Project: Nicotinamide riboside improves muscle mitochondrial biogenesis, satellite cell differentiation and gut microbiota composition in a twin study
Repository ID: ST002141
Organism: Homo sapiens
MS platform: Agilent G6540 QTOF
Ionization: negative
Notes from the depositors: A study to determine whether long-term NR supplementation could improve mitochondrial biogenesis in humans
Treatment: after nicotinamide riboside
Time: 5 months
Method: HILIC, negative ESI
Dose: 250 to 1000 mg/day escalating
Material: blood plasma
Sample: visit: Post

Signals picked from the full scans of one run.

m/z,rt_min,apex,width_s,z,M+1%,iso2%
360.991,0.63,1.1e3,7,-,-,-
342.998,0.63,9.7e2,4,-,-,-
429.000,0.63,9.1e2,3,-,-,-
767.012,0.64,1.2e3,5,-,-,-
639.002,0.64,1.1e3,7,-,-,-
757.001,0.64,9.6e2,5,-,-,-
721.006,0.64,9.3e2,10,-,-,-
815.014,0.64,8.4e2,4,-,-,-
511.002,0.65,1.2e3,15,-,-,-
649.008,0.65,1.2e3,7,-,-,-
643.009,0.65,1.2e3,6,-,-,-
576.995,0.65,1.1e3,12,-,-,-
543.003,0.65,1.1e3,4,-,-,-
791.013,0.65,1.0e3,12,-,-,-
727.011,0.65,1.0e3,4,-,-,-
881.010,0.65,9.6e2,18,-,-,-
815.000,0.65,9.3e2,12,-,-,-
789.011,0.65,9.3e2,9,-,-,-
739.009,0.65,9.0e2,15,-,-,-
354.994,0.66,1.3e3,7,-,-,-
613.006,0.66,1.2e3,5,-,-,-
272.995,0.66,1.2e3,12,-,-,-
346.991,0.66,1.1e3,13,-,-,-
657.004,0.66,1.1e3,5,-,-,-
831.004,0.66,1.0e3,36,-,-,-
853.011,0.66,1.0e3,10,-,-,-
289.000,0.66,1.0e3,8,-,-,-
644.993,0.66,1.0e3,5,-,-,-
791.000,0.66,9.5e2,11,-,-,-
248.997,0.66,8.4e2,7,-,-,-
835.005,0.66,8.2e2,10,-,-,-
346.995,0.67,1.3e3,7,-,-,-
558.993,0.67,1.2e3,13,-,-,-
304.994,0.67,1.2e3,12,-,-,-
428.994,0.67,9.9e2,7,-,-,-
847.012,0.67,9.6e2,5,-,-,-
851.006,0.67,8.7e2,24,-,-,-
679.001,0.68,1.3e3,39,-,-,-
405.001,0.68,1.2e3,9,-,-,-
314.994,0.68,1.2e3,13,-,-,-
635.000,0.68,1.2e3,45,-,-,-
597.009,0.68,1.1e3,7,-,-,-
252.990,0.68,1.1e3,12,-,-,-
316.995,0.68,1.0e3,8,-,-,-
497.004,0.68,9.9e2,6,-,-,-
310.995,0.68,9.5e2,8,-,-,-
380.991,0.69,1.3e3,5,-,-,-
378.994,0.69,1.2e3,5,-,-,-
526.998,0.69,1.2e3,27,-,-,-
250.995,0.69,1.1e3,7,-,-,-
302.989,0.69,1.1e3,18,-,-,-
278.991,0.69,1.0e3,15,-,-,-
238.996,0.69,9.8e2,13,-,-,-
603.001,0.70,1.3e3,31,-,-,-
466.995,0.70,1.3e3,13,-,-,-
567.003,0.70,1.2e3,6,-,-,-
362.996,0.70,1.2e3,3,-,-,-
412.992,0.70,1.2e3,8,-,-,-
512.995,0.70,1.1e3,8,-,-,-
284.998,0.70,1.1e3,9,-,-,-
968.011,0.70,9.5e2,21,-,-,-
672.992,0.70,9.5e2,6,-,-,-
793.005,0.70,9.2e2,6,-,-,-
212.995,0.70,8.9e2,13,-,-,-
803.001,0.70,8.8e2,5,-,-,-
506.995,0.71,1.2e3,17,-,-,-
504.997,0.72,1.3e3,7,-,-,-
399.004,0.72,1.2e3,4,-,-,-
378.997,0.72,1.2e3,20,-,-,-
698.997,0.72,9.9e2,10,-,-,-
779.009,0.72,9.2e2,12,-,-,-
212.979,0.72,8.9e2,6,-,-,-
919.013,0.72,8.7e2,15,-,-,-
775.014,0.72,8.4e2,9,-,-,-
570.995,0.73,1.2e3,41,-,-,-
489.000,0.73,1.1e3,6,-,-,-
521.002,0.73,1.0e3,7,1,50,-
260.997,0.73,8.4e2,18,-,-,-
450.993,0.74,1.3e3,17,-,-,-
727.000,0.74,1.1e3,13,-,-,-
548.997,0.74,1.1e3,6,-,-,-
907.004,0.74,9.6e2,10,-,-,-
320.994,0.74,9.2e2,10,-,-,-
839.008,0.74,8.6e2,37,-,-,-
650.998,0.75,1.0e3,8,-,-,-
178.881,0.75,9.8e2,10,-,-,-
519.003,0.75,9.7e2,18,-,-,-
507.002,0.75,8.3e2,7,-,-,-
870.547,0.76,1.3e3,12,1,63,-
272.999,0.76,1.1e3,6,-,-,-
599.006,0.76,1.1e3,4,-,-,-
657.003,0.76,1.0e3,6,-,-,-
752.996,0.76,9.3e2,8,-,-,-
296.995,0.76,9.0e2,4,-,-,-
578.998,0.77,1.2e3,18,-,-,-
691.004,0.77,1.1e3,6,-,-,-
731.008,0.77,1.0e3,10,-,-,-
520.995,0.77,1.0e3,10,-,-,-
792.530,0.77,9.4e2,8,-,-,-
766.999,0.77,9.2e2,15,-,-,-
815.012,0.77,8.4e2,9,-,-,-
505.004,0.78,1.2e3,6,-,-,-
639.007,0.78,9.4e2,6,-,-,-
695.005,0.78,8.9e2,8,-,-,-
394.994,0.79,1.2e3,10,-,-,-
757.005,0.79,1.2e3,32,-,-,-
554.999,0.79,1.1e3,6,-,-,-
366.991,0.79,9.4e2,15,-,-,-
692.994,0.79,9.3e2,7,-,-,-
625.000,0.80,1.2e3,39,-,-,-
495.001,0.80,1.0e3,7,-,-,-
528.995,0.81,1.2e3,7,-,-,-
494.993,0.81,1.0e3,7,-,-,-
730.998,0.81,9.4e2,5,-,-,-
791.000,0.81,9.0e2,12,-,-,-
617.005,0.83,9.6e2,6,-,-,-
612.998,0.83,8.7e2,7,-,-,-
403.002,0.84,1.0e3,6,-,-,-
438.993,0.84,9.4e2,4,-,-,-
280.988,0.84,8.3e2,5,-,-,-
768.995,0.85,1.0e3,5,-,-,-
716.997,0.85,9.9e2,4,-,-,-
358.993,0.86,1.2e3,4,-,-,-
595.003,0.86,1.1e3,6,-,-,-
328.996,0.86,8.6e2,13,-,-,-
772.997,0.87,8.9e2,7,-,-,-
1003.012,0.87,8.3e2,37,-,-,-
646.998,0.88,9.1e2,9,-,-,-
292.985,0.89,1.1e3,10,-,-,-
576.997,0.89,1.1e3,7,-,-,-
812.995,0.89,9.8e2,6,-,-,-
250.995,0.89,8.8e2,9,-,-,-
352.993,0.91,1.0e3,10,-,-,-
907.010,0.91,9.6e2,29,-,-,-
673.008,0.91,8.4e2,9,-,-,-
867.005,0.91,8.3e2,31,-,-,-
415.003,0.92,1.3e3,7,-,-,-
338.996,0.92,1.3e3,8,-,-,-
316.989,0.92,1.2e3,17,-,-,-
569.005,0.92,1.1e3,10,-,-,-
665.005,0.92,1.1e3,4,-,-,-
410.996,0.92,9.5e2,3,-,-,-
819.012,0.92,9.0e2,2,-,-,-
685.012,0.92,8.5e2,5,-,-,-
368.985,0.93,1.3e3,6,-,-,-
857.634,0.93,1.1e3,2,-,-,-
591.004,0.93,1.0e3,4,-,-,-
438.998,0.93,1.0e3,6,-,-,-
773.579,0.93,9.9e2,7,-,-,-
711.006,0.93,9.6e2,26,-,-,-
288.998,0.93,9.6e2,6,-,-,-
653.005,0.93,8.9e2,6,-,-,-
671.010,0.93,8.2e2,6,-,-,-
418.989,0.94,1.2e3,6,-,-,-
412.993,0.94,1.2e3,4,-,-,-
647.007,0.94,1.1e3,5,-,-,-
346.996,0.94,1.0e3,10,-,-,-
322.994,0.95,1.3e3,15,-,-,-
320.999,0.95,1.0e3,9,-,-,-
797.003,0.95,9.8e2,26,-,-,-
813.535,0.95,8.5e2,5,-,-,-
394.988,0.96,1.2e3,6,-,-,-
651.003,0.96,9.4e2,12,-,-,-
789.002,0.96,8.5e2,15,-,-,-
689.002,0.97,1.0e3,7,-,-,-
280.986,0.97,9.6e2,3,-,-,-
763.006,0.97,9.6e2,21,-,-,-
771.007,0.97,8.7e2,21,-,-,-
630.993,0.97,8.4e2,7,-,-,-
420.996,1.02,1.1e3,17,-,-,-
629.002,1.02,1.1e3,24,-,-,-
552.996,1.02,1.1e3,33,-,-,-
691.000,1.02,1.1e3,17,-,-,-
659.000,1.02,1.1e3,35,-,-,-
298.996,1.02,1.0e3,16,-,-,-
783.003,1.02,9.7e2,23,-,-,-
935.004,1.02,9.3e2,7,-,-,-
803.007,1.02,8.9e2,32,-,-,-
262.994,1.03,1.3e3,13,-,-,-
474.999,1.03,1.3e3,23,-,-,-
436.995,1.03,1.3e3,21,-,-,-
595.000,1.03,1.3e3,39,-,-,-
510.997,1.03,1.2e3,17,-,-,-
286.993,1.03,1.2e3,19,-,-,-
857.008,1.03,1.2e3,9,-,-,-
399.003,1.03,1.2e3,12,-,-,-
480.998,1.03,1.2e3,20,-,-,-
905.007,1.03,1.2e3,4,-,-,-
168.990,1.03,1.1e3,9,-,-,-
312.992,1.03,1.1e3,9,-,-,-
608.998,1.03,1.1e3,26,-,-,-
603.003,1.03,1.1e3,10,-,-,-
590.992,1.03,1.1e3,11,-,-,-
787.003,1.03,1.0e3,35,-,-,-
843.002,1.03,1.0e3,12,-,-,-
727.009,1.03,1.0e3,21,-,-,-
895.005,1.03,1.0e3,6,-,-,-
280.990,1.03,9.9e2,7,-,-,-
254.992,1.03,9.8e2,11,-,-,-
819.005,1.03,9.7e2,17,-,-,-
206.988,1.03,9.6e2,6,-,-,-
982.998,1.03,9.1e2,12,-,-,-
208.985,1.03,9.1e2,6,-,-,-
811.001,1.03,8.8e2,17,-,-,-
893.003,1.03,8.7e2,12,-,-,-
817.006,1.03,8.7e2,50,-,-,-
460.999,1.04,1.3e3,11,-,-,-
707.005,1.04,1.3e3,15,-,-,-
362.992,1.04,1.3e3,9,-,-,-
524.997,1.04,1.3e3,29,-,-,-
526.998,1.04,1.3e3,32,-,-,-
556.999,1.04,1.3e3,16,-,-,-
382.998,1.04,1.3e3,35,-,-,-
496.996,1.04,1.3e3,19,-,-,-
563.001,1.04,1.2e3,34,-,-,-
547.004,1.04,1.2e3,4,-,-,-
637.003,1.04,1.2e3,19,-,-,-
506.995,1.04,1.2e3,22,-,-,-
581.002,1.04,1.2e3,9,-,-,-
575.001,1.04,1.2e3,21,-,-,-
518.996,1.04,1.2e3,46,-,-,-
672.997,1.04,1.2e3,22,-,-,-
722.998,1.04,1.2e3,9,-,-,-
346.992,1.04,1.2e3,7,-,-,-
404.996,1.04,1.2e3,11,-,-,-
282.992,1.04,1.2e3,4,-,-,-
474.991,1.04,1.1e3,16,-,-,-
652.998,1.04,1.1e3,79,-,-,-
428.995,1.04,1.1e3,32,-,-,-
661.001,1.04,1.1e3,20,-,-,-
250.991,1.04,1.1e3,9,-,-,-
564.999,1.04,1.1e3,17,-,-,-
877.007,1.04,1.1e3,17,-,-,-
699.003,1.04,1.1e3,43,-,-,-
731.003,1.04,1.0e3,12,-,-,-
833.004,1.04,1.0e3,7,-,-,-
611.005,1.04,1.0e3,4,-,-,-
289.002,1.04,1.0e3,4,-,-,-
657.001,1.04,1.0e3,51,-,-,-
779.008,1.04,1.0e3,10,-,-,-
759.004,1.04,1.0e3,13,-,-,-
316.995,1.04,1.0e3,10,-,-,-
717.000,1.04,1.0e3,15,-,-,-
781.005,1.04,9.9e2,29,-,-,-
823.007,1.04,9.7e2,18,-,-,-
713.005,1.04,9.6e2,24,-,-,-
851.006,1.04,9.4e2,13,-,-,-
176.998,1.04,9.4e2,9,-,-,-
737.006,1.04,9.1e2,14,-,-,-
685.001,1.04,9.0e2,14,-,-,-
813.008,1.04,9.0e2,21,-,-,-
739.001,1.04,8.9e2,14,-,-,-
772.997,1.04,8.9e2,11,-,-,-
853.014,1.04,8.9e2,14,-,-,-
775.003,1.04,8.8e2,18,-,-,-
270.992,1.04,8.7e2,6,-,-,-
799.002,1.04,8.7e2,9,-,-,-
875.002,1.04,8.2e2,33,-,-,-
939.016,1.04,8.2e2,7,-,-,-
549.002,1.05,1.3e3,29,-,-,-
464.999,1.05,1.3e3,30,-,-,-
266.992,1.05,1.3e3,4,-,-,-
192.990,1.05,1.3e3,5,-,-,-
274.994,1.05,1.3e3,12,-,-,-
671.002,1.05,1.2e3,62,-,-,-
380.997,1.05,1.2e3,6,-,-,-
648.999,1.05,1.2e3,50,-,-,-
521.001,1.05,1.2e3,21,-,-,-
558.998,1.05,1.2e3,20,-,-,-
584.996,1.05,1.1e3,18,-,-,-
320.994,1.05,1.1e3,12,-,-,-
592.999,1.05,1.1e3,17,-,-,-
683.003,1.05,1.1e3,20,-,-,-
209.005,1.05,1.0e3,5,-,-,-
651.014,1.05,1.0e3,12,-,-,-
364.994,1.05,1.0e3,20,-,-,-
278.989,1.05,9.9e2,7,-,-,-
761.005,1.05,9.7e2,47,-,-,-
743.009,1.05,9.6e2,12,-,-,-
795.004,1.05,9.4e2,33,-,-,-
723.006,1.05,9.4e2,6,-,-,-
753.004,1.05,9.3e2,8,-,-,-
638.999,1.05,9.2e2,26,-,-,-
1033.992,1.05,9.1e2,35,-,-,-
726.995,1.05,8.9e2,6,-,-,-
845.006,1.05,8.8e2,15,-,-,-
945.006,1.05,8.4e2,13,-,-,-
486.996,1.06,1.3e3,20,-,-,-
180.989,1.06,1.2e3,6,-,-,-
348.995,1.06,1.2e3,13,-,-,-
379.000,1.06,1.2e3,9,-,-,-
695.001,1.06,1.1e3,15,-,-,-
402.993,1.06,1.1e3,15,-,-,-
573.002,1.06,1.1e3,3,-,-,-
602.995,1.06,1.1e3,15,-,-,-
791.007,1.06,9.8e2,9,-,-,-
689.012,1.06,8.8e2,6,-,-,-
675.008,1.06,8.6e2,6,-,-,-
534.995,1.07,1.2e3,19,-,-,-
190.995,1.07,8.7e2,12,-,-,-
640.994,1.08,8.9e2,13,-,-,-
610.997,1.09,1.3e3,11,-,-,-
502.999,1.09,9.9e2,4,-,-,-
538.998,1.10,1.2e3,31,-,-,-
767.009,1.10,1.1e3,13,-,-,-
585.003,1.10,1.1e3,10,-,-,-
591.001,1.10,9.4e2,18,-,-,-
733.011,1.10,9.2e2,5,-,-,-
653.006,1.10,8.9e2,6,-,-,-
623.001,1.11,1.1e3,23,-,-,-
835.003,1.11,8.5e2,11,-,-,-
778.998,1.11,8.2e2,13,-,-,-
644.999,1.13,1.1e3,38,-,-,-
636.350,1.14,1.2e3,5,-,-,-
372.998,1.14,1.1e3,5,-,-,-
256.988,1.14,1.1e3,8,-,-,-
558.332,1.14,9.0e2,3,-,-,-
354.988,1.14,8.3e2,4,-,-,-
502.991,1.15,8.6e2,5,-,-,-
286.987,1.15,8.4e2,4,-,-,-
750.996,1.15,8.2e2,7,-,-,-
252.991,1.16,8.4e2,13,-,-,-
322.991,1.16,8.2e2,6,-,-,-
510.250,1.17,1.0e3,2,-,-,-
693.001,1.17,9.4e2,11,-,-,-
736.996,1.17,9.4e2,5,-,-,-
751.009,1.17,9.0e2,9,-,-,-
496.993,1.18,1.0e3,6,-,-,-
632.997,1.18,1.0e3,13,-,-,-
348.991,1.18,8.2e2,4,-,-,-
510.998,1.19,1.1e3,39,-,-,-
368.988,1.19,1.0e3,6,-,-,-
611.007,1.19,9.8e2,6,-,-,-
446.990,1.19,9.2e2,8,-,-,-
544.994,1.19,9.2e2,12,-,-,-
300.996,1.19,9.1e2,7,-,-,-
969.011,1.19,8.7e2,11,-,-,-
793.007,1.19,8.3e2,13,-,-,-
259.001,1.20,1.3e3,21,-,-,-
517.003,1.20,9.8e2,6,-,-,-
630.997,1.20,8.3e2,6,-,-,-
609.004,1.20,8.2e2,7,-,-,-
1059.659,1.21,9.9e2,2,-,-,-
338.995,1.21,9.7e2,8,-,-,-
602.994,1.21,9.5e2,6,-,-,-
329.001,1.21,9.3e2,6,-,-,-
367.003,1.21,9.3e2,7,-,-,-
696.998,1.21,9.2e2,8,-,-,-
312.991,1.21,8.2e2,3,-,-,-
504.997,1.22,1.1e3,13,-,-,-
410.991,1.22,9.1e2,10,-,-,-
499.000,1.23,1.2e3,28,-,-,-
446.996,1.23,1.0e3,34,-,-,-
236.996,1.23,9.9e2,5,-,-,-
417.001,1.24,9.7e2,6,-,-,-
647.005,1.24,9.1e2,13,-,-,-
348.994,1.25,1.1e3,9,-,-,-
480.990,1.25,1.0e3,4,-,-,-
556.999,1.25,1.0e3,12,-,-,-
584.995,1.25,9.5e2,6,-,-,-
296.993,1.25,8.3e2,10,-,-,-
482.996,1.26,1.2e3,13,-,-,-
346.993,1.26,1.1e3,4,-,-,-
288.994,1.26,1.0e3,9,-,-,-
737.004,1.26,9.8e2,6,-,-,-
625.002,1.26,9.6e2,9,-,-,-
733.006,1.26,9.0e2,2,-,-,-
508.341,1.26,8.3e2,3,-,-,-
460.995,1.27,1.1e3,30,-,-,-
362.995,1.27,9.3e2,12,-,-,-
689.004,1.27,8.8e2,18,-,-,-
815.007,1.27,8.6e2,65,-,-,-
1111.692,1.27,8.6e2,2,-,-,-
740.998,1.27,8.3e2,11,-,-,-
426.986,1.28,1.2e3,6,-,-,-
338.989,1.28,1.0e3,6,-,-,-
502.996,1.28,1.0e3,9,-,-,-
334.991,1.28,9.6e2,13,-,-,-
635.007,1.28,8.7e2,5,3,78,-
734.999,1.28,8.4e2,4,-,-,-
799.001,1.28,8.1e2,7,-,-,-
556.317,1.29,1.3e3,4,-,-,-
586.317,1.29,1.1e3,3,-,-,-
506.327,1.29,1.0e3,2,-,-,-
725.005,1.29,8.9e2,27,-,-,-
550.999,1.30,1.3e3,37,-,-,-
291.003,1.30,1.1e3,10,-,-,-
632.316,1.31,1.2e3,4,-,-,-
567.001,1.31,1.2e3,25,-,-,-
466.997,1.31,1.2e3,24,-,-,-
402.995,1.31,1.0e3,9,-,-,-
346.997,1.31,9.3e2,6,-,-,-
554.303,1.31,8.5e2,2,-,-,-
723.001,1.31,8.4e2,25,-,-,-
250.996,1.32,1.1e3,7,-,-,-
330.994,1.32,1.1e3,6,-,-,-
378.996,1.32,1.0e3,4,-,-,-
442.995,1.32,1.0e3,37,-,-,-
669.006,1.32,1.0e3,21,-,-,-
288.998,1.32,9.9e2,7,-,-,-
